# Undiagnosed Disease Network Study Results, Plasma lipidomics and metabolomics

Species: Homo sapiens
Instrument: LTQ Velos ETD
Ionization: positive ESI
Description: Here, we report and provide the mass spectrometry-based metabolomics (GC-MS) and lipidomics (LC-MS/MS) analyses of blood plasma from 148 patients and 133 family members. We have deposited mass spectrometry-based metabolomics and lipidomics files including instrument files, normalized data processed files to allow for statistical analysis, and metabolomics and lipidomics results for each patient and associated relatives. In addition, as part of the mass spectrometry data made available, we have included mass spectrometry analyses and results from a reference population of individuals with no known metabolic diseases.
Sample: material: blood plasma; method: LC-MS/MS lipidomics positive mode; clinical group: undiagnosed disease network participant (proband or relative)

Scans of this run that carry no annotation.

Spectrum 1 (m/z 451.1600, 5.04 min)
[331.1681,0.06];[339.1310,0.01];[377.0604,0.02];[387.2127,0.67];[394.1841,0.04];[395.1281,1.00];[410.2260,0.01];[433.2225,0.53]

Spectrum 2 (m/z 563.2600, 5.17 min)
[207.0991,0.07];[266.0568,0.10];[277.2669,0.08];[341.2692,0.08];[402.4915,0.06];[409.2348,0.09];[424.4498,0.13];[425.2081,0.06];[435.8463,0.10];[440.9324,0.07];[443.2277,0.08];[445.2124,0.06];[447.3408,0.09];[451.2333,0.10];[453.3419,0.07];[460.4436,0.11];[461.7675,0.06];[464.2181,0.06];[478.0381,0.18];[479.0981,0.20];[481.1037,0.20];[493.1365,0.11];[501.2040,0.09];[503.2328,0.39];[504.0899,0.11];[505.1288,0.53];[507.2028,0.31];[519.2113,0.15];[521.1237,0.22];[527.2729,0.26];[543.4362,0.06];[544.5591,0.43];[545.3452,1.00];[546.3851,0.23];[547.3577,0.19];[554.8096,0.10]

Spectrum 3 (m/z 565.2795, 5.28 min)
[198.1848,0.02];[209.1837,0.02];[372.4412,0.02];[387.2969,0.02];[395.1519,0.02];[397.1388,0.02];[405.3672,0.02];[411.3943,0.02];[418.2870,0.03];[421.4646,0.02];[423.4465,0.02];[451.1953,0.02];[459.3203,0.02];[470.7877,0.08];[475.1079,0.02];[477.2914,0.02];[483.1584,0.04];[484.1212,0.02];[488.8364,0.02];[490.0571,0.02];[497.2481,0.03];[502.3893,0.03];[504.2220,0.04];[505.1127,0.11];[506.0415,0.03];[507.1475,0.09];[508.2530,0.03];[509.2626,1.00];[520.6223,0.03];[521.3666,0.03];[522.5936,0.03];[523.5034,0.03];[527.1407,0.04];[528.8002,0.03];[547.2589,0.33];[548.2473,0.13]

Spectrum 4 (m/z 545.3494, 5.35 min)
[283.1714,0.05];[303.0260,0.05];[321.1446,0.06];[323.0091,0.08];[345.1688,0.12];[357.2880,0.05];[373.1826,0.04];[375.2463,0.12];[377.2216,0.18];[385.2226,0.05];[397.2685,0.04];[415.2162,0.07];[430.2561,0.04];[431.0378,0.05];[433.1465,0.24];[441.2070,0.04];[452.3264,0.06];[459.0283,0.08];[460.4480,0.04];[462.9433,0.08];[463.7003,0.05];[469.3324,0.13];[471.1725,0.05];[483.4222,0.13];[485.0518,0.23];[486.3809,0.13];[487.1694,0.38];[500.5551,0.06];[501.4273,0.08];[502.5923,0.07];[503.4359,0.09];[509.3493,0.11];[519.0859,0.13];[520.1019,0.11];[527.3866,1.00];[528.2220,0.11]

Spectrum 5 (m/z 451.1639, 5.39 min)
[322.3847,0.01];[335.2506,0.01];[339.2178,0.01];[348.2788,0.01];[353.2206,0.02];[366.2589,0.01];[369.9155,0.02];[387.2966,0.12];[391.1846,0.04];[392.0785,0.03];[393.1341,0.03];[394.1223,0.01];[395.1389,1.00];[397.4696,0.01];[407.2275,0.03];[408.2810,0.01];[410.1782,0.12];[414.4121,0.04];[415.4584,0.03];[428.1689,0.02];[432.4411,0.15];[433.3182,0.33];[434.1636,0.01];[441.6892,0.02];[443.0588,0.07]

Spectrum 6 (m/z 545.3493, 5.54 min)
[183.9750,0.12];[251.0920,0.07];[277.2047,0.06];[282.9119,0.05];[303.9090,0.05];[318.3081,0.04];[345.2191,0.10];[357.2974,0.04];[363.1537,0.06];[371.3346,0.07];[375.2161,0.05];[377.2920,0.21];[387.1081,0.08];[411.1648,0.08];[419.3942,0.12];[429.2983,0.05];[447.2502,0.05];[453.3569,0.06];[457.0197,0.05];[463.8197,0.04];[485.2636,0.14];[486.4873,0.16];[487.3197,0.41];[487.9976,0.07];[491.2749,0.07];[500.5029,0.05];[501.3370,0.04];[503.2665,0.12];[504.9153,0.07];[508.8384,0.10];[510.0222,0.18];[519.0837,0.05];[526.5004,0.16];[527.3907,1.00];[528.4544,0.11];[533.7724,0.06]

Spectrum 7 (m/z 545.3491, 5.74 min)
[176.1073,0.04];[184.2039,0.05];[185.1431,0.04];[211.1822,0.03];[311.2675,0.03];[349.3532,0.06];[357.2035,0.13];[361.2939,0.04];[367.2929,0.04];[374.3738,0.09];[375.2842,0.39];[377.3409,0.24];[387.3112,0.08];[410.0114,0.03];[426.3528,0.04];[445.2503,0.05];[448.6742,0.04];[463.1142,0.08];[469.2339,0.04];[483.4392,0.03];[485.1726,0.27];[486.5179,0.13];[487.2673,0.20];[489.0329,0.03];[497.6039,0.04];[501.4815,0.13];[503.3838,0.08];[509.4004,0.14];[510.5937,0.03];[513.3352,0.06];[518.8615,0.13];[525.3628,0.06];[526.4964,0.43];[527.3982,1.00];[528.2943,0.13];[536.5360,0.14]

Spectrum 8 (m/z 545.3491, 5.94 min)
[184.0637,0.13];[185.1139,0.06];[209.0300,0.02];[223.1107,0.02];[263.1494,0.03];[284.1086,0.02];[321.0689,0.04];[345.1628,0.02];[357.2856,0.07];[361.0315,0.03];[371.9467,0.02];[375.0964,0.05];[387.2007,0.03];[399.4232,0.03];[401.2668,0.03];[413.3230,0.03];[430.9310,0.02];[445.3430,0.04];[447.1937,0.08];[464.0317,0.02];[475.2674,0.02];[479.7286,0.03];[483.0910,0.02];[484.1509,0.03];[485.1046,0.08];[487.1535,0.20];[489.2126,0.03];[501.3272,0.21];[507.2502,0.02];[508.5289,0.04];[509.3394,0.09];[525.2500,0.10];[526.3138,0.82];[527.3427,1.00];[528.2700,0.07];[545.3417,0.46]

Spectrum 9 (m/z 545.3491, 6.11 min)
[184.1172,0.23];[219.2145,0.08];[223.9908,0.05];[305.3374,0.10];[323.2493,0.06];[332.2658,0.09];[345.2607,0.12];[369.3436,0.08];[370.3235,0.05];[373.3904,0.05];[374.2827,0.12];[387.4615,0.06];[392.2170,0.15];[411.4283,0.20];[431.1099,0.07];[433.4292,0.08];[458.1676,0.07];[463.6541,0.05];[467.4211,0.12];[468.3492,0.06];[471.3755,0.07];[483.2058,0.06];[484.3706,0.34];[485.3005,0.08];[486.2108,0.15];[487.4532,0.85];[498.3206,0.12];[499.5967,0.05];[501.3612,0.21];[503.2148,0.10];[509.3838,0.19];[519.0488,0.05];[525.4412,0.13];[526.5237,0.35];[527.5355,1.00];[529.5078,0.37]

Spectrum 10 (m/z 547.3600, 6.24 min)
[167.0475,0.03];[208.2492,0.06];[273.7914,0.05];[323.1635,0.05];[349.1428,0.04];[356.3973,0.03];[371.3049,0.12];[391.3587,0.05];[414.3234,0.03];[423.3490,0.04];[443.4224,0.07];[444.2378,0.09];[460.7142,0.04];[463.4113,0.10];[472.5211,0.03];[473.3767,0.11];[476.0672,0.04];[479.1390,0.05];[487.3449,0.06];[488.2823,0.06];[489.1650,0.14];[490.2301,0.08];[494.3582,0.03];[501.4583,0.05];[502.6711,0.05];[503.3676,0.15];[505.1895,0.12];[511.3987,0.05];[513.5527,0.05];[521.1013,0.10];[528.7479,0.21];[529.5555,0.84];[530.4093,1.00];[531.0477,0.09];[538.6633,0.34];[539.4645,0.05]

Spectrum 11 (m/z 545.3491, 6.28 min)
[184.1355,0.33];[185.1343,0.04];[265.2455,0.03];[267.0683,0.03];[295.2379,0.04];[319.2858,0.02];[345.2333,0.04];[351.3413,0.03];[371.2826,0.06];[375.2517,0.04];[387.3089,0.08];[389.4235,0.07];[399.3782,0.04];[401.3382,0.03];[415.1874,0.02];[425.4260,0.03];[427.1995,0.03];[429.2240,0.03];[431.3085,0.03];[454.0726,0.02];[455.0611,0.02];[461.0588,0.03];[471.9302,0.02];[484.4251,0.03];[485.1561,0.07];[486.3290,0.08];[487.2643,0.18];[488.1851,0.03];[499.3698,0.04];[501.3586,0.11];[503.2772,0.04];[508.5515,0.03];[509.5480,0.05];[526.3898,0.08];[527.4270,1.00];[528.5226,0.05]

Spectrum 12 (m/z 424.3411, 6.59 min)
[95.0556,0.11];[109.1447,0.11];[111.1281,0.11];[123.0698,0.10];[133.0437,0.11];[135.0085,0.09];[136.9995,0.09];[144.0866,0.13];[147.0667,0.13];[149.1977,0.12];[151.1284,0.10];[157.0485,0.17];[161.0545,0.25];[163.2031,0.12];[165.0706,0.19];[167.1018,0.09];[175.1082,0.31];[179.1255,0.26];[181.1758,0.11];[189.1378,0.27];[193.1965,0.14];[203.1458,0.10];[207.1340,0.15];[241.1206,0.20];[245.2168,1.00];[255.1940,0.27];[263.2105,0.64];[267.1340,0.18];[269.1739,0.30];[281.1539,0.18];[283.1744,0.28];[295.2078,0.31];[309.2277,0.23];[365.2487,0.53];[406.3026,0.13];[407.3244,0.24]

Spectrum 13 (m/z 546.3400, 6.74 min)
[104.1068,0.41];[105.1101,0.11];[124.9999,0.02];[167.9801,0.04];[184.0733,1.00];[185.0770,0.34];[185.9890,0.02];[186.0777,0.24];[350.1610,0.01];[428.7833,0.01];[485.2030,0.06];[503.2210,0.01];[528.3348,0.09];[546.3436,0.19]

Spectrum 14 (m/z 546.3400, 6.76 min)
[184.0790,0.40];[185.0837,0.12];[186.0720,0.05];[485.2791,0.02];[526.4223,0.04];[527.3862,0.91];[528.3680,1.00];[529.3914,0.08]

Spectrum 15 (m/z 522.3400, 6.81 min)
[184.0959,0.28];[185.0837,0.09];[186.1505,0.02];[457.5077,0.01];[485.4556,0.03];[502.5173,0.02];[503.4178,1.00];[504.3406,0.38]

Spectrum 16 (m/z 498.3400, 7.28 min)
[104.1067,0.06];[105.1099,0.02];[184.0732,1.00];[185.0770,0.41];[186.0777,0.32];[480.3326,0.03];[498.3445,0.03]

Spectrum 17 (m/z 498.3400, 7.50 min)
[104.1068,0.38];[105.1101,0.10];[184.0733,1.00];[185.0770,0.33];[186.0777,0.17];[258.1100,0.02];[314.2773,0.02];[315.2799,0.01];[479.3325,0.05];[480.3354,0.06];[498.3459,0.14]

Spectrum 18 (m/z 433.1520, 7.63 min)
[85.0440,0.01];[99.0817,0.01];[127.0777,0.01];[147.1782,0.02];[159.1462,0.03];[187.2350,0.01];[193.0193,0.02];[205.1062,0.02];[213.1586,0.02];[215.0963,0.10];[223.0717,0.09];[225.0626,0.01];[226.9892,0.02];[241.1659,0.01];[243.2278,0.01];[244.9828,0.11];[271.2188,0.09];[275.1774,0.02];[279.1611,0.28];[281.0255,0.01];[289.0435,0.01];[303.2038,0.01];[307.2366,0.03];[317.2514,0.01];[321.0236,0.36];[322.9624,0.04];[335.1503,0.58];[376.1929,0.01];[377.1006,1.00];[387.4695,0.01];[397.4144,0.05];[405.4225,0.04];[414.4358,0.08];[415.4473,0.53];[416.2834,0.02];[424.8554,0.01]

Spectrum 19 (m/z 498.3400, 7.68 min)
[104.1067,0.41];[105.1100,0.13];[106.1102,0.02];[125.0005,0.02];[150.9612,0.01];[167.9800,0.03];[184.0732,1.00];[185.0770,0.43];[186.0777,0.32];[214.8528,0.01];[259.1127,0.01];[260.1131,0.01];[315.2797,0.03];[317.3950,0.01];[351.7057,0.01];[437.2031,0.12];[480.3334,0.10];[482.8831,0.01];[498.3461,0.27]

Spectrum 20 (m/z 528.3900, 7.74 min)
[104.1068,0.39];[184.0732,1.00];[258.1098,0.02];[345.3270,0.02];[510.3822,0.10];[528.3932,0.38]

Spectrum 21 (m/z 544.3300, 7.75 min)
[104.1069,0.44];[146.9820,0.03];[339.2898,0.02];[485.2640,1.00];[544.3376,0.27]

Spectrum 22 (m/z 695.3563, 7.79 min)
[183.8498,0.28];[199.0187,0.11];[259.0141,0.16];[333.1030,0.19];[361.2124,0.21];[394.4453,0.25];[425.1847,0.51];[451.2969,0.17];[466.4761,0.15];[474.0099,0.92];[519.2105,0.15];[551.3687,0.23];[568.4044,0.22];[577.3002,0.15];[603.2474,0.19];[608.4774,0.29];[614.7061,0.12];[635.3316,0.30];[636.6316,0.13];[637.4880,0.12];[638.8506,0.31];[640.4755,0.37];[650.5352,0.22];[652.4583,0.13];[654.4599,0.22];[655.2972,0.24];[656.3978,0.18];[662.7074,0.31];[663.5351,0.85];[664.1910,0.38];[673.9505,0.18];[676.6063,0.25];[677.5211,1.00];[678.5297,0.36];[686.8070,0.19];[693.3062,0.15]

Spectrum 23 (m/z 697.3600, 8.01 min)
[223.1517,0.06];[229.7912,0.07];[299.1287,0.06];[325.3121,0.34];[326.3249,0.05];[369.4565,0.05];[371.2361,0.17];[392.3029,0.07];[407.1563,0.13];[417.3649,0.17];[504.2990,0.05];[513.5219,0.05];[537.2763,0.06];[567.6851,0.06];[571.4926,0.06];[579.1837,0.05];[580.5013,0.08];[582.5456,0.07];[594.2181,0.12];[599.5745,0.20];[615.2973,0.10];[621.7532,0.06];[636.7404,0.10];[637.3840,1.00];[638.3600,0.56];[639.4716,0.63];[640.5242,0.12];[651.5103,0.06];[654.4805,0.14];[655.8456,0.06];[656.6121,0.09];[659.6673,0.06];[660.3481,0.09];[679.2857,0.88];[680.5770,0.21];[685.2954,0.07]

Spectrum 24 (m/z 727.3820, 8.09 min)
[106.0390,0.02];[110.8969,0.02];[128.9534,0.34];[128.9817,0.02];[184.0724,0.03];[283.1072,0.03];[313.1201,0.05];[325.2107,0.03];[369.1819,0.36];[370.1839,0.04];[389.9464,0.02];[425.1583,0.12];[466.2885,0.02];[486.8796,0.02];[557.2054,0.24];[613.2682,0.77];[614.2726,0.10];[669.3297,1.00];[670.3356,0.12];[727.3849,0.11]

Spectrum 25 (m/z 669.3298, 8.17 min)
[175.0154,0.01];[181.0262,0.17];[189.0313,0.03];[227.0470,0.03];[231.0783,0.01];[239.0468,0.01];[241.0627,0.01];[245.0937,0.07];[257.0572,0.01];[283.1095,0.11];[295.1096,0.01];[297.1248,0.01];[313.1201,0.28];[327.1359,0.02];[339.1719,0.03];[353.1875,0.02];[369.1823,0.98];[383.1984,0.04];[501.1438,0.04];[557.2064,0.54];[613.2690,1.00];[669.3309,0.47]

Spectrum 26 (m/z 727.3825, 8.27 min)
[114.9657,0.04];[128.9535,1.00];[278.1454,0.04];[325.2126,0.11];[341.9403,0.05];[369.1820,0.20];[375.2229,0.08];[387.8214,0.05];[397.1643,0.05];[425.1581,0.31];[470.5652,0.05];[557.2067,0.10];[587.3616,0.05];[596.5158,0.06];[613.2701,0.48];[655.3898,0.12];[656.3872,0.07];[660.0660,0.05];[669.3308,0.59];[727.3807,0.13]

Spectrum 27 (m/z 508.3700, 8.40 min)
[104.0726,1.00];[124.9957,0.01];[181.0385,0.01];[184.0421,0.14];[209.1262,0.02];[227.1667,0.01];[307.1934,0.02];[395.3495,0.01];[425.2523,0.01];[431.2900,0.10];[440.3741,0.01];[447.3783,0.02];[448.3453,0.01];[449.3496,0.08];[471.5110,0.04];[472.4480,0.02];[487.4326,0.01];[489.4415,0.10];[490.3894,0.31];[491.3297,0.02];[497.1715,0.02]

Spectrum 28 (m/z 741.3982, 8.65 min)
[220.1742,0.03];[303.1403,0.03];[309.3452,0.05];[310.3458,0.04];[343.2344,0.02];[379.2928,0.03];[495.3583,0.02];[521.5183,0.06];[522.5565,0.09];[523.4530,0.03];[546.3602,0.02];[565.1805,0.03];[621.5895,0.04];[629.5065,0.03];[637.3359,0.03];[638.2842,0.07];[643.5444,0.03];[655.0010,0.03];[656.4611,0.46];[657.4294,0.08];[659.5335,0.17];[667.7829,0.03];[679.6857,0.10];[681.4720,0.15];[682.6918,0.13];[683.4449,1.00];[689.1322,0.05];[694.3732,0.02];[697.4892,0.19];[703.5025,0.03];[705.4826,0.17];[719.0380,0.03];[723.4615,0.39];[724.5533,0.22];[725.1685,0.03];[732.8147,0.06]

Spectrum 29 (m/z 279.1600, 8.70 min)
[81.1175,0.04];[95.1047,0.06];[109.1139,0.05];[123.1107,0.05];[133.1466,0.01];[135.0998,0.02];[137.1453,0.08];[147.1455,0.01];[149.0261,0.24];[151.1429,0.06];[161.1480,0.02];[163.1359,0.02];[165.1052,0.06];[167.1295,0.02];[173.2075,0.03];[177.2226,0.02];[179.1318,0.03];[183.2049,0.01];[187.1585,0.02];[191.1404,0.03];[193.2464,0.01];[195.1761,0.06];[197.2325,0.01];[205.0400,1.00];[209.1175,0.08];[219.2419,0.02];[223.1727,0.07];[233.1773,0.02];[237.2500,0.02];[243.1933,0.18];[261.2214,0.36];[262.1053,0.02]

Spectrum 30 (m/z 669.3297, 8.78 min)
[175.0154,0.01];[181.0260,0.18];[189.0311,0.03];[227.0466,0.03];[231.0775,0.02];[239.0473,0.01];[241.0620,0.01];[245.0936,0.08];[257.0576,0.01];[283.1094,0.11];[295.1088,0.02];[297.1248,0.01];[313.1199,0.30];[327.1358,0.02];[339.1716,0.03];[353.1873,0.03];[369.1821,1.00];[383.1981,0.03];[501.1436,0.04];[557.2060,0.54];[613.2686,0.99];[669.3300,0.43]

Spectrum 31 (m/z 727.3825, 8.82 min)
[177.2142,0.04];[270.2581,0.04];[377.1595,0.07];[447.2719,0.06];[495.3094,0.06];[537.7875,0.11];[562.4221,0.05];[564.4930,0.19];[591.7656,0.12];[603.7817,0.05];[611.3672,0.11];[621.5969,0.11];[622.5457,0.07];[623.5432,0.06];[624.1832,0.11];[629.4152,0.14];[631.4209,0.10];[642.5222,0.39];[645.4104,0.44];[650.3425,0.07];[651.4675,0.17];[664.4839,0.07];[667.3923,0.42];[669.2878,1.00];[681.7028,0.05];[683.2357,0.14];[689.3672,0.06];[691.4197,0.19];[697.4584,0.06];[698.5099,0.11];[700.8188,0.18];[708.2308,0.09];[709.4305,0.70];[710.3582,0.11];[714.0738,0.07];[718.4984,0.11]

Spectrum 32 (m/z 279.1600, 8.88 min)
[81.0541,0.03];[95.0956,0.05];[109.0988,0.04];[123.0632,0.04];[137.1369,0.06];[149.0257,0.24];[161.1553,0.02];[163.1590,0.02];[165.1864,0.05];[167.1902,0.02];[173.1631,0.02];[177.1480,0.02];[179.1896,0.02];[181.2171,0.03];[187.1590,0.02];[191.1966,0.02];[195.1797,0.05];[197.1691,0.01];[205.0674,1.00];[209.1518,0.06];[223.2261,0.04];[233.2614,0.01];[237.2013,0.01];[243.2258,0.13];[261.2280,0.27];[262.2591,0.03]

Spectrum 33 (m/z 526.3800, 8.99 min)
[104.1068,0.40];[105.1101,0.12];[106.1105,0.01];[125.0006,0.01];[184.0733,1.00];[185.0770,0.35];[186.0777,0.27];[258.1122,0.01];[259.1151,0.01];[342.3058,0.02];[343.3117,0.03];[508.3661,0.12];[526.3770,0.31]

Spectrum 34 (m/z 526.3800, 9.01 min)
[184.1008,0.32];[185.1075,0.13];[186.1258,0.06];[506.5802,0.05];[507.4407,0.53];[508.4279,1.00]

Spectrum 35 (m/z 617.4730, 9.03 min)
[319.3663,0.02];[335.3523,0.05];[337.2895,0.90];[338.3113,0.12];[339.2861,1.00];[340.3900,0.02];[599.5814,0.12];[600.5215,0.05]

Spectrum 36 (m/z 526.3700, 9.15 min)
[104.1067,0.42];[105.1100,0.15];[125.0002,0.01];[184.0732,1.00];[185.0770,0.41];[186.0777,0.29];[342.3099,0.01];[343.3123,0.02];[508.3662,0.11];[526.3772,0.29]

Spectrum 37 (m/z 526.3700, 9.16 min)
[184.0814,0.37];[185.0833,0.13];[186.0628,0.06];[506.3982,0.05];[507.4295,0.69];[508.4045,1.00]

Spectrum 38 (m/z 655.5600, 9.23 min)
[104.9920,0.11];[301.2112,1.00];[302.2139,0.02];[373.1660,0.05];[374.1975,0.01];[375.1830,0.21];[377.1985,0.08];[393.1927,0.03];[395.2093,0.01];[534.3842,0.01];[573.4167,0.09];[637.4122,0.02]

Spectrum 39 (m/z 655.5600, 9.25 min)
[261.9987,0.03];[301.1351,0.86];[302.2924,0.02];[357.1061,0.03];[373.2158,0.24];[374.3864,0.12];[375.1461,1.00];[376.2475,0.04];[377.1294,0.41];[393.1216,0.04];[395.4434,0.03];[411.2656,0.02];[480.2638,0.03];[495.4761,0.02];[543.2968,0.04];[550.9706,0.03];[570.5175,0.04];[573.3981,0.60];[574.4699,0.03];[579.5129,0.04];[595.4405,0.04];[597.5112,0.12];[599.1471,0.07];[611.3842,0.05];[613.4436,0.03];[619.5905,0.02];[635.3596,0.03];[636.6965,0.09];[637.4016,0.21];[638.4319,0.12];[653.4523,0.04]

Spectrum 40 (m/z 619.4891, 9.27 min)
[337.2338,0.04];[338.3170,0.03];[339.2390,1.00];[340.1614,0.03];[601.4802,0.02]
